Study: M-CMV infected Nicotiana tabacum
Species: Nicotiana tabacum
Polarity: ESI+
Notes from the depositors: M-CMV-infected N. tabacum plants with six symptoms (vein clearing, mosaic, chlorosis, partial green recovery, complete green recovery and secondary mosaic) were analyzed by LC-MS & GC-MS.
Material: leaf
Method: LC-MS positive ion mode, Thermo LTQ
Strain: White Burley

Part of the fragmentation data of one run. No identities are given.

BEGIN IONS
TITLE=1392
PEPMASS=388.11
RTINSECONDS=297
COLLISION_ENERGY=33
118.99 28
127.04 37
136.95 6
145.04 11
157.08 3
162.98 5
185.16 5
199.14 3
203.18 7
223.16 3
227.17 3
232.99 15
233.78 4
241.05 8
245.15 9
260.71 4
263.12 58
265.18 30
269.08 14
270.24 6
275.24 4
281.13 100
282.17 5
287.11 11
331.42 3
341.07 6
342.16 5
343.18 4
351.31 16
352.42 7
355.40 8
356.33 5
369.25 51
370.34 18
371.34 18
372.89 4
END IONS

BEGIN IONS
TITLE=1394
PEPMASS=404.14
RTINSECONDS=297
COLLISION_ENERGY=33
267.05 1
281.20 2
369.30 3
386.71 23
387.36 100
END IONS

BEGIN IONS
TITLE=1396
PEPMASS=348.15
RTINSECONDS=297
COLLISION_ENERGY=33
154.87 2
172.96 7
195.19 16
212.94 100
277.37 1
295.22 19
312.17 2
313.06 12
331.42 1
END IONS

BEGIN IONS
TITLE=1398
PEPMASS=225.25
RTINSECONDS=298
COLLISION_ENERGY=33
82.99 4
99.97 100
100.93 5
104.87 1
142.94 7
165.04 2
177.98 2
179.08 1
183.08 1
192.96 2
197.05 2
206.19 2
207.10 12
208.27 2
209.22 1
END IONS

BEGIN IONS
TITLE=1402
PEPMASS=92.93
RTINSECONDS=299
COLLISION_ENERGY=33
60.88 5
74.87 1
92.88 100
END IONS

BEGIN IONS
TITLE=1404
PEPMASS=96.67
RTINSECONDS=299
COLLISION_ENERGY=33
68.96 1
96.93 100
END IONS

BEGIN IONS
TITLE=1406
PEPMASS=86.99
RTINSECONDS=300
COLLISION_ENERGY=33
68.82 1
86.89 100
END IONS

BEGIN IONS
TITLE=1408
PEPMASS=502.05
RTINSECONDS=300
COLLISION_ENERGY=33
162.97 4
187.06 5
191.15 4
203.15 6
227.24 4
229.31 6
259.19 5
269.27 40
286.46 5
287.36 50
301.32 8
304.77 18
305.40 100
320.51 5
321.39 4
323.24 3
339.38 13
354.13 3
413.34 8
431.45 7
432.85 5
441.37 4
448.72 5
449.36 19
455.08 10
459.16 5
465.46 7
466.38 10
467.42 22
468.68 4
469.58 11
470.73 4
482.63 6
483.43 20
484.43 12
485.55 8
END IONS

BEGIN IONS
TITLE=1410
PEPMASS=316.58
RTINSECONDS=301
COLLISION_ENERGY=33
105.83 100
106.81 4
239.10 1
242.92 2
254.20 2
255.40 1
256.33 14
257.30 4
261.05 7
262.23 1
272.47 2
280.26 12
281.26 5
284.30 2
285.17 2
297.80 15
298.45 68
299.39 24
END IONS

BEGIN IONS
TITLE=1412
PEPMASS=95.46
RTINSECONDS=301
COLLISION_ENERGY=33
94.96 56
95.94 100
END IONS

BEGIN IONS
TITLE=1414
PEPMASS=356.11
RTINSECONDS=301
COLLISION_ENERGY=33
118.96 1
137.16 1
161.09 6
177.16 1
179.10 3
194.99 14
197.02 100
221.09 2
267.23 2
285.29 3
303.10 21
309.16 2
311.38 1
319.33 1
320.40 4
321.30 18
323.27 2
325.36 4
338.03 70
339.27 2
END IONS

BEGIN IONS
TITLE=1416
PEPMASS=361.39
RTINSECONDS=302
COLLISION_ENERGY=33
149.13 1
153.04 1
165.02 1
219.10 100
220.25 12
245.13 1
275.45 1
289.31 3
291.30 1
298.46 8
299.45 2
301.44 2
303.56 2
315.17 4
316.39 2
325.27 3
331.45 1
343.20 69
344.35 12
END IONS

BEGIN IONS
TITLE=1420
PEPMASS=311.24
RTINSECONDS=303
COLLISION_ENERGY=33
237.16 31
255.18 48
293.04 100
END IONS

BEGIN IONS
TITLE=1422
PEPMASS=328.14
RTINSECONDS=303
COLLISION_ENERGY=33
275.30 24
293.11 100
309.48 2
310.31 2
311.20 2
END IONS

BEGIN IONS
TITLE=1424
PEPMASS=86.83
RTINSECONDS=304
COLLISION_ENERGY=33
68.88 1
86.91 100
END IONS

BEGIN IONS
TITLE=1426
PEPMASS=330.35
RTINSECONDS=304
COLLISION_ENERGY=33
102.05 4
105.83 5
258.15 3
268.28 2
275.44 7
276.36 47
277.42 8
286.28 5
294.14 94
295.17 11
311.41 3
312.39 100
313.45 24
END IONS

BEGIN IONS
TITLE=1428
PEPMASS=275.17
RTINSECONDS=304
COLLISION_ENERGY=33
94.99 2
104.91 2
108.99 3
119.04 9
121.01 3
123.05 4
131.03 3
133.03 9
135.03 4
136.97 6
139.06 2
145.05 12
147.03 13
148.83 3
156.96 5
159.17 12
160.98 6
163.08 1
169.11 3
171.18 5
173.05 16
175.10 5
183.17 7
187.19 7
191.28 5
197.18 5
199.24 7
201.06 10
213.15 10
215.23 6
217.27 9
219.10 4
229.15 5
239.21 29
257.07 100
258.15 3
END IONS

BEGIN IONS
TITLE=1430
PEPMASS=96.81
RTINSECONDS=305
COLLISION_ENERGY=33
95.81 100
96.86 46
END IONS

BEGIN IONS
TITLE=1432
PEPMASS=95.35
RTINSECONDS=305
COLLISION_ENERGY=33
66.89 100
END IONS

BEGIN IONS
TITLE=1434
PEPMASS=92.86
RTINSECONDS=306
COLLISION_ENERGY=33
61.06 10
92.88 100
END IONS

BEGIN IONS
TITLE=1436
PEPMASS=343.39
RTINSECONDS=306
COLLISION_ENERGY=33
106.14 2
119.05 2
188.46 1
189.10 42
190.13 3
216.97 1
221.10 1
245.24 9
246.16 3
259.13 4
260.12 1
275.26 2
280.94 1
283.31 29
296.98 4
299.38 2
300.47 3
301.22 1
307.18 9
310.11 1
311.09 6
313.22 4
324.31 6
325.37 100
326.38 29
END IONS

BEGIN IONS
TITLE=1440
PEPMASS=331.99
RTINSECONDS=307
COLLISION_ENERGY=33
148.98 16
314.99 100
END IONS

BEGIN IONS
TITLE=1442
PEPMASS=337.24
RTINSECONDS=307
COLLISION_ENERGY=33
111.17 23
146.30 11
158.96 4
170.97 25
175.22 9
195.25 15
205.02 11
208.14 9
214.91 8
217.32 7
220.26 17
221.04 7
239.04 11
247.36 12
248.36 10
253.07 21
259.37 16
260.10 4
263.15 6
268.19 10
269.09 14
275.93 56
277.19 20
279.14 22
280.11 6
283.46 19
301.53 25
302.79 5
304.79 100
306.59 7
308.32 5
309.30 8
318.58 97
319.44 97
320.36 18
322.76 16
END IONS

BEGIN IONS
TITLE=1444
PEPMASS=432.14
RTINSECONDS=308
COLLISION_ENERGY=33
295.27 2
397.34 2
415.23 100
END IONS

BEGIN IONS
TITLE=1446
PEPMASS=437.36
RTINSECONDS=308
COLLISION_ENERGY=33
159.15 2
209.13 3
210.35 1
243.16 2
259.17 2
273.05 2
303.10 100
304.31 16
377.33 2
378.38 2
407.34 8
408.38 2
419.04 14
420.10 3
END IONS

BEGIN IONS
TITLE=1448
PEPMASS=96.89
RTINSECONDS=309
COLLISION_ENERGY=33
95.87 100
96.85 52
END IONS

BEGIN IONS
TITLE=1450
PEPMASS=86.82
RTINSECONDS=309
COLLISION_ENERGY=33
85.98 22
86.91 100
END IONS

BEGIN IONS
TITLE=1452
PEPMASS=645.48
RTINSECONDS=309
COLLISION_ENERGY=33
381.31 3
395.25 2
483.29 100
484.35 21
543.48 2
END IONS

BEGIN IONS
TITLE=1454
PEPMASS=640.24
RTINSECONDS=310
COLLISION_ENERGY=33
239.04 3
253.10 7
340.37 2
341.00 11
354.93 9
442.35 15
443.00 100
478.21 5
END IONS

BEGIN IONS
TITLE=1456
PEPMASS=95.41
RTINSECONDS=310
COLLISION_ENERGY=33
93.86 100
END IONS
